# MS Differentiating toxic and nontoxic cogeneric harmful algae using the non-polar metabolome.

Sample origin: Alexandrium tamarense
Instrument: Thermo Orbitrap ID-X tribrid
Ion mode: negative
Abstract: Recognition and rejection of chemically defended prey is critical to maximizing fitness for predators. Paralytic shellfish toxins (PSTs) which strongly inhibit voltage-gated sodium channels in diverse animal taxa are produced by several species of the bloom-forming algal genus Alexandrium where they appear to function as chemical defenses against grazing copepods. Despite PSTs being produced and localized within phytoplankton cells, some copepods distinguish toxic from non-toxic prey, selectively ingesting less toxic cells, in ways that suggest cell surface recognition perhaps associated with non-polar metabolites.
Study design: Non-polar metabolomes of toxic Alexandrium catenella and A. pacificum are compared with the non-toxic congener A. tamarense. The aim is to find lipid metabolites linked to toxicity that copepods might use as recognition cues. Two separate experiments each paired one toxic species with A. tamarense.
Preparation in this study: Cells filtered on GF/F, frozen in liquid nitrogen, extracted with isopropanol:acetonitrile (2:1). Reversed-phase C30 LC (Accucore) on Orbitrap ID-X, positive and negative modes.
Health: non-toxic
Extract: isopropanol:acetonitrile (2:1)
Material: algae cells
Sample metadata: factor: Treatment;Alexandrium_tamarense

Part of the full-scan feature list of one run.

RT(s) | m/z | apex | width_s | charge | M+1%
208 | 600.466 | 1.3e5 | 6 | - | -
209 | 804.563 | 1.6e5 | 4 | - | -
210 | 771.546 | 3.9e5 | 6 | - | -
210 | 759.491 | 3.7e5 | 5 | - | -
210 | 1016.532 | 2.3e5 | 7 | 1 | 66
210 | 760.481 | 1.8e5 | 4 | - | -
210 | 191.498 | 1.7e5 | 6 | - | -
210 | 772.560 | 1.6e5 | 6 | - | -
210 | 724.573 | 1.5e5 | 4 | - | -
210 | 764.470 | 1.4e5 | 6 | - | -
210 | 815.488 | 1.4e5 | 6 | - | -
210 | 1604.066 | 1.1e5 | 4 | - | -
210 | 1850.289 | 1.0e5 | 8 | - | -
210 | 812.466 | 1.0e5 | 6 | - | -
210 | 867.521 | 3.8e5 | 6 | - | -
210 | 173.436 | 3.3e5 | 6 | - | -
210 | 730.475 | 2.7e5 | 4 | - | -
210 | 793.475 | 2.5e5 | 3 | - | -
210 | 1553.955 | 2.4e5 | 7 | 1 | 96
210 | 225.008 | 2.1e5 | 7 | - | -
210 | 763.501 | 2.1e5 | 4 | - | -
210 | 805.503 | 1.4e5 | 6 | - | -
211 | 865.408 | 4.2e5 | 7 | 1 | 58
211 | 1536.985 | 3.1e5 | 6 | - | -
211 | 1237.778 | 2.4e5 | 3 | 1 | 74
211 | 1633.074 | 2.2e5 | 3 | - | -
211 | 1538.053 | 2.1e5 | 7 | - | -
211 | 1191.773 | 1.7e5 | 3 | - | -
211 | 763.467 | 1.7e5 | 6 | - | -
211 | 813.481 | 6.9e5 | 7 | 1 | 47
211 | 1600.042 | 1.7e5 | 5 | 1 | 132
211 | 809.490 | 1.5e5 | 7 | - | -
211 | 231.932 | 1.4e5 | 2 | - | -
211 | 891.530 | 1.1e5 | 4 | 1 | 75
212 | 1540.012 | 2.0e5 | 3 | 1 | 88
212 | 812.485 | 1.6e5 | 3 | - | -
212 | 854.600 | 1.2e5 | 3 | - | -
212 | 1366.976 | 5.8e5 | 3 | 1 | 65
212 | 666.495 | 4.0e5 | 8 | 1 | 47
212 | 999.498 | 3.9e5 | 4 | 1 | 99
